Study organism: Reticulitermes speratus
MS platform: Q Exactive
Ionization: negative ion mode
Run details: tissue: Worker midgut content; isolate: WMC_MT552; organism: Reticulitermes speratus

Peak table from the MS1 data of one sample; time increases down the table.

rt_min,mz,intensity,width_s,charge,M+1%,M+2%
55.50,610.2650,2.4e4,48,-,-,-
55.50,621.7289,1.9e4,42,-,-,-
55.50,350.9293,1.7e4,31,-,-,-
55.50,356.8766,1.7e4,33,-,-,-
55.50,326.0015,1.4e4,11,-,-,-
55.53,502.0824,1.7e4,146,-,-,-
55.56,399.8537,1.7e4,80,-,-,-
55.60,230.9855,1.5e4,99,-,-,-
55.64,263.8659,1.8e4,15,-,-,-
55.68,441.9301,3.8e4,37,-,-,-
55.68,363.9191,2.4e4,25,-,-,-
55.68,411.9163,2.0e4,64,-,-,-
55.68,233.9464,1.7e4,80,-,-,-
55.68,344.8211,1.5e4,30,-,-,-
55.68,356.0592,1.4e4,21,-,-,-
55.71,495.0510,2.1e4,68,-,-,-
55.71,395.9417,2.0e4,39,-,-,-
55.71,333.9390,1.7e4,23,-,-,-
55.74,535.2262,2.0e4,30,-,-,-
55.74,488.7545,2.0e4,79,-,-,-
55.74,495.7904,2.0e4,38,-,-,-
55.74,453.0037,1.9e4,112,-,-,-
55.74,332.8829,1.7e4,113,-,-,-
55.74,543.7986,1.5e4,46,-,-,-
55.77,466.7934,2.9e4,41,-,-,-
55.77,428.8874,2.0e4,15,-,-,-
55.77,326.9033,1.7e4,34,-,-,-
55.77,331.9324,1.5e4,25,-,-,-
55.77,334.9556,1.5e4,24,-,-,-
55.81,382.8826,1.8e4,9,-,-,-
55.81,242.8869,1.4e4,27,-,-,-
55.84,476.0827,2.2e4,96,-,-,-
55.84,510.1861,1.9e4,34,-,-,-
55.84,325.9597,1.9e4,61,-,-,-
55.88,311.9730,2.0e4,50,-,-,-
55.88,431.9961,1.4e4,30,-,-,-
55.92,512.7931,1.9e4,26,-,-,-
55.92,525.8433,1.8e4,13,-,-,-
55.92,231.9173,1.7e4,28,-,-,-
55.92,483.7937,1.4e4,19,-,-,-
55.96,344.9785,2.4e4,60,-,-,-
55.96,497.8840,2.0e4,34,-,-,-
56.00,515.7702,2.0e4,43,-,-,-
56.00,616.7132,1.7e4,25,-,-,-
56.00,377.8435,1.6e4,54,-,-,-
56.00,239.1285,1.6e4,63,-,-,-
56.00,458.0729,1.5e4,17,-,-,-
56.03,471.8351,2.1e4,47,-,-,-
56.03,504.8014,2.0e4,79,-,-,-
56.03,677.6981,1.8e4,21,-,-,-
56.03,554.7426,1.7e4,12,-,-,-
56.03,648.7117,1.5e4,15,-,-,-
56.06,484.9796,1.5e4,36,-,-,-
56.09,265.1478,2.0e4,71,-,-,-
56.09,343.0447,1.8e4,15,-,-,-
56.09,245.8556,1.7e4,36,-,-,-
56.13,279.9544,3.3e4,247,-,-,-
56.13,343.0097,2.2e4,30,-,-,-
56.13,509.7956,2.2e4,14,-,-,-
56.13,382.8825,1.9e4,100,-,-,-
56.13,333.9395,1.8e4,32,-,-,-
56.13,454.9762,1.7e4,12,-,-,-
56.13,544.7833,1.6e4,10,-,-,-
56.13,553.8879,1.4e4,15,-,-,-
56.13,257.9189,1.4e4,24,-,-,-
56.17,391.9133,2.2e4,43,-,-,-
56.17,356.9136,2.2e4,28,-,-,-
56.17,466.9758,2.0e4,15,-,-,-
56.17,351.8674,1.7e4,40,-,-,-
56.17,596.1076,1.6e4,15,-,-,-
56.17,466.8638,1.5e4,17,-,-,-
56.20,662.7113,2.6e4,128,-,-,-
56.20,260.9159,1.5e4,42,-,-,-
56.20,348.8688,1.4e4,32,-,-,-
56.24,484.8340,1.7e4,32,-,-,-
56.24,424.9291,1.6e4,32,-,-,-
56.24,375.0271,1.4e4,47,-,-,-
56.28,358.8510,2.1e4,80,-,-,-
56.28,610.2653,2.0e4,25,-,-,-
56.28,428.8869,1.7e4,21,-,-,-
56.28,473.9502,1.5e4,13,-,-,-
56.28,344.9451,1.4e4,92,-,-,-
56.32,433.0773,2.5e4,15,-,-,-
56.32,568.7703,2.1e4,28,-,-,-
56.32,502.0823,1.6e4,27,-,-,-
56.32,625.8197,1.6e4,26,-,-,-
56.32,471.7831,1.5e4,30,-,-,-
56.32,347.8714,1.4e4,15,-,-,-
56.32,546.8072,1.4e4,13,-,-,-
56.38,490.7528,1.5e4,19,-,-,-
56.45,428.7910,2.8e4,19,-,-,-
56.45,537.7477,2.2e4,94,-,-,-
56.45,544.7834,1.9e4,23,-,-,-
56.45,307.0058,1.5e4,60,-,-,-
56.49,401.0440,2.6e4,47,-,-,-
56.49,346.8640,2.1e4,15,-,-,-
56.49,486.7869,1.9e4,51,-,-,-
56.49,443.9699,1.9e4,19,-,-,-
56.49,391.8172,1.6e4,21,-,-,-
56.49,304.8691,1.5e4,75,-,-,-
56.49,328.8286,1.5e4,15,-,-,-
56.49,339.8377,1.5e4,15,-,-,-
56.53,653.3149,2.4e4,15,-,-,-
56.53,321.9074,2.0e4,34,-,-,-
56.53,441.9736,1.9e4,109,-,-,-
56.53,644.7151,1.8e4,19,-,-,-
56.53,671.8107,1.7e4,11,-,-,-
56.53,699.6713,1.7e4,26,-,-,-
56.53,514.8549,1.6e4,19,-,-,-
56.53,522.2593,1.5e4,17,-,-,-
56.53,525.8430,1.5e4,41,-,-,-
56.53,381.8572,1.5e4,11,-,-,-
56.57,430.8949,2.5e4,129,-,-,-
56.57,441.7852,2.4e4,73,-,-,-
56.57,512.7929,2.2e4,41,-,-,-
56.57,326.1874,2.1e4,79,-,-,-
56.57,509.7955,1.8e4,13,-,-,-
56.57,554.8401,1.7e4,17,-,-,-
56.57,300.0040,1.6e4,107,-,-,-
56.60,453.9993,3.6e4,71,-,-,-
56.60,497.8846,2.5e4,26,-,-,-
56.60,543.7985,2.4e4,60,-,-,-
56.60,353.9263,1.6e4,34,-,-,-
56.63,464.0281,2.2e4,58,-,-,-
56.63,339.9154,2.0e4,22,-,-,-
56.63,239.1285,1.6e4,41,-,-,-
56.63,309.9418,1.4e4,28,-,-,-
56.67,433.0775,2.3e4,82,-,-,-
56.67,539.7868,2.2e4,37,-,-,-
56.67,481.8367,1.7e4,22,-,-,-
56.67,501.7517,1.4e4,9,-,-,-
56.67,311.9731,1.4e4,32,-,-,-
56.67,296.8817,1.4e4,17,-,-,-
56.70,380.9572,2.3e4,138,-,-,-
56.70,261.8508,1.9e4,114,-,-,-
56.70,475.9459,1.6e4,49,-,-,-
56.74,231.9172,1.5e4,32,-,-,-
56.78,401.9245,2.1e4,57,-,-,-
56.78,471.7829,2.0e4,32,-,-,-
56.78,495.7903,1.9e4,26,-,-,-
56.78,271.0071,1.7e4,35,-,-,-
56.78,518.1295,1.7e4,15,-,-,-
56.82,466.7932,1.7e4,30,-,-,-
56.82,538.7697,1.4e4,17,-,-,-
56.82,318.9657,1.4e4,22,-,-,-
56.85,372.0075,2.1e4,32,-,-,-
56.85,431.9951,1.5e4,18,-,-,-
56.89,460.0359,2.1e4,108,-,-,-
56.89,348.8688,2.0e4,32,-,-,-
56.89,547.8042,1.6e4,69,-,-,-
56.89,351.8669,1.4e4,24,-,-,-
56.89,483.7930,1.4e4,52,-,-,-
56.92,368.0226,1.6e4,20,-,-,-
56.96,340.8589,2.6e4,32,-,-,-
56.96,395.9265,2.0e4,132,-,-,-
56.96,326.8460,1.7e4,22,-,-,-
56.96,386.0507,1.5e4,15,-,-,-
57.03,471.8356,1.5e4,34,-,-,-
57.10,290.8536,2.6e4,88,-,-,-
57.10,252.9963,2.6e4,234,-,-,-
57.10,369.8432,2.5e4,157,-,-,-
57.10,316.9087,1.6e4,26,-,-,-
57.10,356.0592,1.4e4,41,-,-,-
57.14,677.6985,2.6e4,58,-,-,-
57.14,391.0310,2.4e4,28,-,-,-
57.14,501.7523,1.5e4,15,-,-,-
57.14,295.0430,1.4e4,20,-,-,-
57.14,278.9872,1.4e4,37,-,-,-
57.18,535.2256,3.4e4,18,-,-,-
57.18,653.3148,2.9e4,24,-,-,-
57.18,488.7549,2.5e4,31,-,-,-
57.18,282.9504,2.3e4,61,-,-,-
57.18,537.7477,1.6e4,15,-,-,-
57.22,498.1785,3.2e4,83,-,-,-
57.22,346.9942,2.2e4,93,-,-,-
57.22,299.8658,2.1e4,85,-,-,-
57.22,358.8509,1.9e4,28,-,-,-
57.25,509.2092,3.6e4,56,-,-,-
57.25,495.0515,2.6e4,36,-,-,-
57.25,511.8395,2.2e4,51,-,-,-
57.25,332.8832,2.1e4,40,-,-,-
57.25,443.9701,1.9e4,20,-,-,-
57.25,331.9321,1.6e4,8,-,-,-
57.25,572.7144,1.5e4,20,-,-,-
57.28,452.0412,3.2e4,35,-,-,-
57.28,356.8301,2.9e4,29,-,-,-
57.28,323.9000,2.4e4,85,-,-,-
57.28,416.0257,2.4e4,164,-,-,-
57.28,320.8639,1.7e4,53,-,-,-
57.28,235.9172,1.4e4,79,-,-,-
57.32,296.8820,1.5e4,26,-,-,-
57.32,235.9185,1.4e4,29,-,-,-
57.35,452.7892,2.6e4,151,-,-,-
57.35,434.8922,2.5e4,45,-,-,-
57.35,595.7520,1.8e4,26,-,-,-
57.35,659.7151,1.7e4,40,-,-,-
57.35,346.8639,1.7e4,22,-,-,-
57.35,466.8633,1.7e4,24,-,-,-
57.35,304.8695,1.7e4,40,-,-,-
57.39,437.9890,4.1e4,256,-,-,-
57.39,610.2654,2.9e4,36,-,-,-
57.39,520.7750,2.5e4,37,-,-,-
57.39,545.9915,2.0e4,22,-,-,-
57.39,325.9601,1.6e4,25,-,-,-
57.43,510.1858,2.1e4,31,-,-,-
57.43,339.8379,2.0e4,14,-,-,-
57.43,588.0380,1.4e4,14,-,-,-
57.47,373.9789,3.4e4,18,-,-,-
57.47,325.9932,3.2e4,41,-,-,-
57.47,496.0465,3.0e4,61,-,-,-
57.47,553.8872,2.9e4,16,-,-,-
57.47,427.8789,2.8e4,32,-,-,-
57.47,326.1874,2.2e4,84,-,-,-
57.47,537.7481,2.1e4,14,-,-,-
57.47,314.9700,2.0e4,137,-,-,-
57.47,657.7155,2.0e4,14,-,-,-
57.47,471.7835,2.0e4,22,-,-,-
57.47,399.9267,1.6e4,31,-,-,-
57.47,274.8588,1.5e4,22,-,-,-
57.47,466.9763,1.4e4,20,-,-,-
57.51,324.8458,3.8e4,45,-,-,-
57.51,500.1752,1.8e4,66,-,-,-
57.51,654.7186,1.6e4,29,-,-,-
57.55,521.7730,2.8e4,14,-,-,-
57.55,320.8860,2.5e4,84,-,-,-
57.55,324.9643,2.1e4,146,-,-,-
57.55,484.9809,1.9e4,27,-,-,-
57.55,356.9136,1.7e4,36,-,-,-
57.59,457.7841,2.6e4,141,-,-,-
57.59,535.2264,2.5e4,20,-,-,-
57.59,424.9296,2.3e4,27,-,-,-
57.59,471.8355,2.3e4,27,-,-,-
57.59,644.7152,2.0e4,32,-,-,-
57.59,326.8300,1.9e4,41,-,-,-
57.59,473.9500,1.9e4,40,-,-,-
57.59,245.8558,1.7e4,27,-,-,-
57.59,516.2403,1.6e4,18,-,-,-
57.62,328.9566,2.5e4,45,-,-,-
57.62,495.7905,2.2e4,43,-,-,-
57.62,281.0028,1.9e4,20,-,-,-
57.62,525.8878,1.6e4,42,-,-,-
57.62,309.9418,1.5e4,27,-,-,-
57.66,372.0076,2.3e4,16,-,-,-
57.66,535.7720,2.3e4,72,-,-,-
57.66,376.9633,2.2e4,127,-,-,-
57.70,569.8892,3.8e4,43,-,-,-
57.70,355.1007,3.8e4,96,-,-,-
57.70,355.8488,1.7e4,27,-,-,-
57.74,263.8659,1.5e4,30,-,-,-
57.78,344.9785,2.4e4,16,-,-,-
57.78,554.8395,1.8e4,20,-,-,-
57.78,262.8582,1.8e4,21,-,-,-
57.78,339.9158,1.8e4,58,-,-,-
57.78,453.0037,1.7e4,51,-,-,-
57.78,433.8983,1.5e4,23,-,-,-
57.81,331.9785,3.1e4,227,-,-,-
57.81,517.7734,2.8e4,166,-,-,-
57.81,401.0438,2.3e4,27,-,-,-
57.81,231.9174,2.1e4,16,-,-,-
57.81,261.8508,1.8e4,14,-,-,-
57.81,475.9457,1.7e4,14,-,-,-
57.81,242.9431,1.6e4,33,-,-,-
57.85,251.9822,2.5e4,98,-,-,-
57.85,511.8397,2.0e4,20,-,-,-
57.85,362.9721,1.8e4,44,-,-,-
57.85,332.8833,1.7e4,14,-,-,-
57.89,307.8978,3.4e4,189,-,-,-
57.89,283.9468,2.1e4,21,-,-,-
57.93,428.7261,3.8e4,20,-,-,-
57.93,256.9393,2.3e4,164,-,-,-
57.93,411.9166,2.1e4,16,-,-,-
57.93,510.1862,1.9e4,14,-,-,-
57.93,497.8843,1.9e4,32,-,-,-
57.93,539.7470,1.8e4,25,-,-,-
57.93,340.0114,1.8e4,16,-,-,-
57.93,350.9292,1.6e4,38,-,-,-
57.93,356.8768,1.6e4,14,-,-,-
57.96,509.7959,2.8e4,108,-,-,-
57.96,616.7132,2.6e4,38,-,-,-
57.96,296.9975,2.1e4,27,-,-,-
57.96,271.0071,2.0e4,96,-,-,-
58.01,356.9138,2.1e4,12,-,-,-
58.05,484.7888,3.6e4,66,-,-,-
58.05,486.7704,2.9e4,127,-,-,-
58.05,657.7171,2.8e4,21,-,-,-
58.05,568.7709,2.2e4,153,-,-,-
58.05,397.9081,2.2e4,134,-,-,-
58.05,344.9450,1.9e4,27,-,-,-
58.05,378.7781,1.9e4,16,-,-,-
58.05,453.0033,1.8e4,41,-,-,-
58.05,229.8737,1.5e4,64,-,-,-
58.08,229.9200,2.9e4,20,-,-,-
58.08,480.9891,2.3e4,76,-,-,-
58.08,490.7543,2.2e4,25,-,-,-
58.08,495.0503,1.7e4,29,-,-,-
58.08,233.9465,1.5e4,50,-,-,-
58.12,464.0305,1.7e4,36,-,-,-
58.15,371.9003,1.8e4,57,-,-,-
58.15,555.7401,1.6e4,25,-,-,-
58.18,646.7143,2.3e4,64,-,-,-
58.18,358.8511,2.1e4,59,-,-,-
58.18,333.9752,1.8e4,17,-,-,-
58.18,476.0828,1.7e4,89,-,-,-
58.18,353.8803,1.5e4,10,-,-,-
58.22,728.6965,2.8e4,25,-,-,-
58.22,535.2260,2.7e4,22,-,-,-
58.22,554.7424,2.5e4,94,-,-,-
58.22,502.0828,2.0e4,16,-,-,-
58.22,391.0313,1.6e4,34,-,-,-
58.25,613.7159,3.8e4,69,-,-,-
58.25,525.8431,2.0e4,61,-,-,-
58.25,330.9585,1.6e4,50,-,-,-
58.25,411.9522,1.6e4,34,-,-,-
58.30,404.9218,1.6e4,33,-,-,-
58.38,343.0091,3.2e4,34,-,-,-
58.38,504.8017,2.2e4,50,-,-,-
58.38,354.8580,1.5e4,22,-,-,-
58.42,319.9234,3.7e4,99,-,-,-
58.42,544.8061,3.4e4,65,-,-,-
58.42,495.7907,2.5e4,79,-,-,-
58.42,309.9421,1.7e4,35,-,-,-
58.42,377.8443,1.6e4,41,-,-,-
58.46,514.8360,3.9e4,12,-,-,-
58.46,376.9634,2.2e4,75,-,-,-
58.46,274.8590,2.0e4,43,-,-,-
58.46,401.9244,1.9e4,43,-,-,-
58.46,348.8693,1.9e4,24,-,-,-
58.46,399.9272,1.8e4,39,-,-,-
58.46,300.0053,1.4e4,19,-,-,-
58.50,399.8537,3.4e4,36,-,-,-
58.50,391.9137,2.9e4,56,-,-,-
58.50,264.9344,2.3e4,99,-,-,-
58.50,430.8945,2.1e4,14,-,-,-
58.53,566.7707,3.6e4,144,-,-,-
58.53,457.7837,3.0e4,70,-,-,-
58.53,545.9921,2.0e4,24,-,-,-
58.53,538.7696,1.8e4,35,-,-,-
58.53,233.9464,1.8e4,16,-,-,-
58.57,273.9183,4.1e4,222,-,-,-
58.57,482.7887,3.0e4,124,-,-,-
58.57,357.9778,3.0e4,106,-,-,-
58.57,537.7478,2.5e4,102,-,-,-
58.57,459.7812,1.8e4,28,-,-,-
58.61,488.7545,3.3e4,35,-,-,-
58.61,340.8541,3.2e4,55,-,-,-
58.61,311.8518,3.0e4,108,-,-,-
58.61,498.0306,2.7e4,19,-,-,-
58.61,671.8107,2.6e4,46,-,-,-
58.61,326.8297,2.3e4,61,-,-,-
58.61,677.6991,2.0e4,21,-,-,-
58.65,353.8555,3.9e4,56,-,-,-
58.65,342.8541,3.4e4,168,-,-,-
58.65,541.7850,2.8e4,79,-,-,-
58.65,464.0288,2.6e4,42,-,-,-
58.65,659.7146,2.4e4,14,-,-,-
58.65,539.7865,2.3e4,127,-,-,-
58.65,261.8509,1.6e4,25,-,-,-
58.69,317.9651,4.0e4,42,-,-,-
58.69,263.8894,3.2e4,108,-,-,-
58.69,237.9300,2.8e4,37,-,-,-
58.69,625.8202,2.4e4,31,-,-,-
58.69,498.1787,2.2e4,14,-,-,-
58.73,450.8668,3.4e4,113,-,-,-
58.73,546.8071,2.8e4,151,-,-,-
58.73,248.9215,2.6e4,92,-,-,-
58.73,324.9645,2.2e4,54,-,-,-
58.73,344.9452,2.0e4,53,-,-,-
58.73,431.9959,2.0e4,72,-,-,-
58.73,543.7125,1.9e4,51,-,-,-
58.73,383.8568,1.4e4,12,-,-,-
58.77,376.0223,3.2e4,54,-,-,-
58.77,482.8379,3.2e4,46,-,-,-
58.77,383.8806,3.2e4,19,-,-,-
58.77,297.8688,2.5e4,54,-,-,-
58.77,256.9392,1.9e4,65,-,-,-
58.77,450.9636,1.9e4,18,-,-,-
58.77,242.9431,1.9e4,44,-,-,-
58.77,457.9137,1.7e4,21,-,-,-
58.80,441.9308,3.5e4,44,-,-,-
58.80,486.7701,3.5e4,56,-,-,-
58.80,616.7124,3.0e4,42,-,-,-
58.80,308.8575,3.0e4,72,-,-,-
58.80,438.9283,2.5e4,214,-,-,-
58.80,311.9730,2.2e4,117,-,-,-
58.80,263.8660,2.0e4,65,-,-,-
58.84,543.7991,3.4e4,137,-,-,-
58.84,506.0763,2.6e4,47,-,-,-
58.84,382.8825,2.3e4,70,-,-,-
58.84,547.8035,2.2e4,54,-,-,-
58.84,614.7150,2.1e4,49,-,-,-
58.84,356.8302,2.1e4,51,-,-,-
58.88,342.8244,3.7e4,144,-,-,-
58.88,235.9173,1.8e4,58,-,-,-
58.88,336.8777,1.6e4,16,-,-,-
58.92,554.8399,2.6e4,87,-,-,-
58.92,567.7936,2.6e4,162,-,-,-
58.92,468.0148,2.5e4,141,-,-,-
58.92,510.1859,2.0e4,35,-,-,-
58.92,453.0036,1.9e4,28,-,-,-
58.92,372.0076,1.7e4,39,-,-,-
